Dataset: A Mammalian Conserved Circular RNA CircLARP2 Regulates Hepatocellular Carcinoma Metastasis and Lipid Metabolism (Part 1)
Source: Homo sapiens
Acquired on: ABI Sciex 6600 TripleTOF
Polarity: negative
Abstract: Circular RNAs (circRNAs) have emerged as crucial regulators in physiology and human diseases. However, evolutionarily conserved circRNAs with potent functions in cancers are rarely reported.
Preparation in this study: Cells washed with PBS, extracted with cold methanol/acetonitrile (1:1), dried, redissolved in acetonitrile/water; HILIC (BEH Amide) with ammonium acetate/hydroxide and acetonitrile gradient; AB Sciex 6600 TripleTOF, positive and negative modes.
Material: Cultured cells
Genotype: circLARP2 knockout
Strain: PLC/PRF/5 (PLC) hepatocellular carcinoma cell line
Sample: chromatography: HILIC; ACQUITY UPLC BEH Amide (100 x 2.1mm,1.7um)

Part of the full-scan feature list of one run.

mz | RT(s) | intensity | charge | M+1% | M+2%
325.1856 | 81 | 7.7e5 | 1 | 21 | 6
293.1804 | 81 | 6.3e5 | 1 | 16 | 5
498.2648 | 81 | 2.8e5 | 1 | 32 | -
343.1719 | 81 | 9.1e4 | - | - | -
427.2869 | 82 | 1.3e5 | 1 | 29 | -
227.2021 | 83 | 1.5e5 | - | - | -
452.2802 | 84 | 1.5e5 | 1 | 28 | -
248.1661 | 84 | 1.2e5 | - | - | -
512.3012 | 85 | 4.2e5 | 1 | 25 | -
305.2166 | 85 | 1.1e5 | - | - | -
680.3205 | 86 | 2.0e5 | 1 | 32 | -
222.0500 | 86 | 9.4e4 | - | - | -
552.3114 | 87 | 4.7e5 | 1 | 31 | -
621.3068 | 87 | 3.4e5 | 1 | 32 | -
640.3283 | 87 | 1.2e5 | 1 | 43 | -
378.2875 | 87 | 1.0e5 | - | - | -
609.4027 | 87 | 9.0e4 | - | - | -
253.2181 | 88 | 2.1e5 | 1 | 21 | -
582.2392 | 88 | 1.8e5 | - | - | -
722.2266 | 88 | 1.7e5 | - | - | -
571.2910 | 88 | 1.4e5 | - | - | -
327.2342 | 88 | 1.1e5 | - | - | -
566.3122 | 88 | 1.1e5 | - | - | -
796.2299 | 88 | 8.9e4 | - | - | -
552.2753 | 89 | 1.0e6 | 1 | 28 | 7
478.2958 | 89 | 8.4e5 | 1 | 24 | -
592.2680 | 89 | 7.6e5 | 1 | 34 | -
362.2386 | 89 | 3.3e5 | 1 | 38 | -
606.3048 | 89 | 2.0e5 | 1 | 41 | -
728.2436 | 89 | 1.8e5 | - | - | -
616.3277 | 89 | 1.1e5 | - | - | -
588.3330 | 90 | 8.0e5 | 1 | 32 | 9
339.2012 | 90 | 7.7e5 | 1 | 18 | -
660.2560 | 90 | 2.5e5 | 1 | 31 | -
528.3111 | 90 | 2.1e5 | 1 | 34 | -
654.2389 | 90 | 1.8e5 | 1 | 41 | -
620.2629 | 90 | 1.6e5 | 1 | 35 | -
221.1550 | 90 | 1.2e5 | - | - | -
674.2924 | 90 | 1.2e5 | - | - | -
656.3202 | 90 | 9.7e4 | - | - | -
496.3061 | 92 | 1.5e5 | - | - | -
381.3135 | 92 | 1.3e5 | - | - | -
478.2595 | 92 | 1.2e5 | - | - | -
518.2520 | 92 | 1.0e5 | - | - | -
790.2128 | 92 | 8.8e4 | - | - | -
450.2644 | 93 | 6.0e5 | 1 | 25 | -
224.8039 | 93 | 1.6e5 | - | - | -
539.2508 | 93 | 1.4e5 | - | - | -
337.2067 | 93 | 1.1e5 | - | - | -
483.2748 | 93 | 9.5e4 | - | - | -
597.3067 | 94 | 7.1e5 | 1 | 35 | -
568.2680 | 94 | 4.5e5 | 1 | 27 | -
614.3480 | 94 | 4.3e5 | 1 | 36 | -
303.2340 | 94 | 1.1e5 | - | - | -
554.3272 | 94 | 1.1e5 | - | - | -
529.2217 | 94 | 1.0e5 | - | - | -
456.2420 | 94 | 9.7e4 | - | - | -
564.3328 | 95 | 7.5e5 | 1 | 27 | 6
528.2749 | 95 | 5.8e5 | - | - | -
636.2557 | 95 | 1.3e5 | 1 | 40 | -
558.2389 | 95 | 9.6e4 | - | - | -
504.3115 | 96 | 2.1e5 | 1 | 26 | -
381.2333 | 96 | 1.4e5 | - | - | -
407.3294 | 96 | 1.1e5 | - | - | -
698.2257 | 96 | 9.1e4 | - | - | -
250.1456 | 97 | 3.9e5 | 1 | 14 | -
522.2858 | 97 | 2.4e5 | - | - | -
526.3172 | 97 | 1.6e5 | - | - | -
594.2837 | 97 | 1.2e5 | - | - | -
544.2680 | 98 | 8.8e4 | - | - | -
526.2958 | 99 | 6.6e5 | 1 | 31 | -
509.2903 | 99 | 5.6e5 | 1 | 30 | -
408.2535 | 99 | 2.0e5 | 1 | 36 | -
554.2908 | 99 | 1.4e5 | 1 | 48 | -
476.2801 | 100 | 3.5e5 | 1 | 24 | -
284.2242 | 100 | 2.2e5 | - | - | -
492.3114 | 101 | 1.1e5 | - | - | -
590.3487 | 102 | 3.3e5 | - | - | -
552.3328 | 102 | 3.2e5 | 1 | 37 | -
510.3219 | 102 | 3.2e5 | 1 | 28 | -
623.3226 | 102 | 2.3e5 | 1 | 28 | -
249.1504 | 102 | 1.7e5 | - | - | -
473.2846 | 103 | 5.2e5 | 1 | 37 | -
450.3008 | 103 | 1.2e5 | - | - | -
530.3266 | 103 | 9.6e4 | 1 | 38 | -
294.8863 | 105 | 1.5e5 | - | - | -
591.3523 | 105 | 1.2e5 | - | - | -
321.2117 | 107 | 1.8e5 | 1 | 24 | -
464.2801 | 107 | 1.0e5 | 1 | 46 | -
539.2506 | 109 | 5.1e5 | 1 | 43 | -
552.3114 | 109 | 1.8e5 | - | - | -
519.2540 | 109 | 1.2e5 | - | - | -
556.2410 | 109 | 9.8e4 | - | - | -
529.2220 | 110 | 2.8e5 | 1 | 43 | 33
493.2448 | 110 | 2.3e5 | 1 | 32 | -
423.2534 | 110 | 1.8e5 | 1 | 30 | -
568.3277 | 110 | 1.5e5 | - | - | -
337.1439 | 110 | 1.5e5 | - | - | -
347.2272 | 110 | 1.2e5 | - | - | -
347.1728 | 111 | 8.4e5 | 1 | 22 | -
529.2824 | 111 | 6.6e5 | 1 | 35 | -
444.3345 | 111 | 3.3e5 | - | - | -
422.2691 | 111 | 2.2e5 | - | - | -
391.1373 | 111 | 1.9e5 | - | - | -
436.0611 | 111 | 1.5e5 | - | - | -
580.3080 | 111 | 1.1e5 | - | - | -
656.2532 | 111 | 1.1e5 | - | - | -
550.8660 | 111 | 8.9e4 | - | - | -
255.2337 | 112 | 8.3e5 | 1 | 17 | -
417.1366 | 112 | 3.7e5 | 1 | 26 | -
301.1670 | 112 | 3.7e5 | - | - | -
449.2690 | 112 | 2.4e5 | - | - | -
446.0901 | 112 | 2.0e5 | - | - | -
415.1595 | 112 | 1.0e5 | - | - | -
608.3204 | 113 | 8.5e5 | 1 | 35 | 8
416.2819 | 113 | 2.1e5 | - | - | -
670.2912 | 113 | 2.0e5 | - | - | -
806.2657 | 113 | 1.7e5 | - | - | -
530.3040 | 113 | 1.5e5 | - | - | -
874.2535 | 113 | 1.3e5 | - | - | -
226.8017 | 113 | 1.2e5 | - | - | -
616.3631 | 113 | 9.2e4 | - | - | -
383.3292 | 114 | 5.1e5 | 1 | 25 | -
676.3083 | 114 | 4.6e5 | 1 | 26 | -
738.2786 | 114 | 2.1e5 | 1 | 59 | -
744.2958 | 114 | 1.7e5 | - | - | -
812.2831 | 114 | 1.2e5 | - | - | -
1061.6819 | 115 | 1.2e5 | - | - | -
452.3166 | 115 | 1.2e5 | - | - | -
594.3434 | 116 | 3.9e5 | 1 | 30 | -
395.2483 | 116 | 1.0e5 | - | - | -
281.2495 | 117 | 7.3e5 | 1 | 25 | -
502.2958 | 117 | 4.8e5 | 1 | 33 | -
556.3196 | 117 | 2.4e5 | 1 | 41 | 37
335.2277 | 117 | 1.4e5 | - | - | -
702.3237 | 118 | 6.2e5 | 1 | 29 | -
696.3071 | 118 | 3.3e5 | 1 | 33 | -
770.3115 | 118 | 3.3e5 | 1 | 33 | -
832.2825 | 118 | 3.1e5 | 1 | 39 | -
520.2681 | 118 | 2.6e5 | - | - | -
528.3112 | 118 | 2.2e5 | 1 | 29 | -
470.3504 | 118 | 2.1e5 | - | - | -
838.2992 | 118 | 1.5e5 | - | - | -
588.2549 | 118 | 1.0e5 | - | - | -
1088.7007 | 118 | 1.0e5 | - | - | -
764.2947 | 119 | 3.0e5 | 1 | 44 | -
900.2692 | 119 | 1.4e5 | - | - | -
397.3083 | 119 | 1.1e5 | - | - | -
418.3106 | 120 | 1.3e5 | - | - | -
409.3450 | 122 | 1.0e6 | 1 | 25 | -
390.2698 | 122 | 5.0e5 | 1 | 26 | -
478.3319 | 122 | 2.6e5 | 1 | 25 | -
477.3328 | 122 | 1.4e5 | - | - | -
421.2643 | 122 | 9.7e4 | - | - | -
599.3224 | 123 | 1.0e6 | 1 | 32 | 6
667.3102 | 123 | 9.0e4 | - | - | -
614.2716 | 124 | 2.8e5 | 1 | 41 | -
676.2423 | 124 | 1.8e5 | 1 | 35 | -
682.2595 | 124 | 1.5e5 | - | - | -
536.2544 | 124 | 1.4e5 | - | - | -
744.2295 | 124 | 1.3e5 | - | - | -
562.2495 | 124 | 8.8e4 | - | - | -
546.2836 | 125 | 7.8e5 | 1 | 35 | 6
506.2916 | 125 | 6.1e5 | 1 | 24 | -
554.3484 | 125 | 2.7e5 | - | - | -
623.3825 | 125 | 1.6e5 | - | - | -
660.3137 | 125 | 1.3e5 | - | - | -
574.2783 | 125 | 1.1e5 | - | - | -
608.2545 | 126 | 2.3e5 | 1 | 27 | -
592.3257 | 126 | 2.1e5 | 1 | 27 | -
464.3165 | 127 | 9.5e5 | 1 | 25 | -
527.3438 | 127 | 1.5e5 | 1 | 30 | -
554.3269 | 127 | 1.2e5 | - | - | -
475.2464 | 128 | 2.5e5 | 1 | 30 | -
416.2852 | 128 | 1.5e5 | - | - | -
664.4222 | 128 | 9.6e4 | 1 | 63 | -
592.3643 | 130 | 1.7e5 | 1 | 30 | -
368.2818 | 131 | 1.1e5 | - | - | -
511.3057 | 131 | 9.0e4 | - | - | -
550.3536 | 132 | 7.1e5 | 1 | 36 | -
371.2388 | 132 | 2.7e5 | 1 | 19 | -
490.3322 | 132 | 2.7e5 | 1 | 36 | -
691.4013 | 132 | 9.8e4 | - | - | -
618.3416 | 132 | 9.6e4 | - | - | -
409.2744 | 133 | 6.5e5 | 1 | 24 | -
526.3537 | 133 | 5.8e5 | 1 | 22 | -
314.2267 | 133 | 4.4e5 | 1 | 17 | 36
466.3323 | 133 | 2.4e5 | 1 | 38 | -
418.2974 | 133 | 2.3e5 | - | - | -
356.2820 | 133 | 1.5e5 | - | - | -
555.3516 | 133 | 1.2e5 | - | - | -
339.2012 | 133 | 1.1e5 | - | - | -
377.2741 | 133 | 8.8e4 | - | - | -
265.1488 | 134 | 6.0e5 | 1 | 14 | -
572.2607 | 134 | 5.8e5 | 1 | 31 | -
655.4239 | 134 | 4.7e5 | 1 | 42 | -
324.2556 | 134 | 3.9e5 | 1 | 29 | -
415.2647 | 134 | 2.1e5 | 1 | 23 | -
708.2359 | 134 | 2.0e5 | 1 | 53 | -
311.1696 | 134 | 1.8e5 | - | - | -
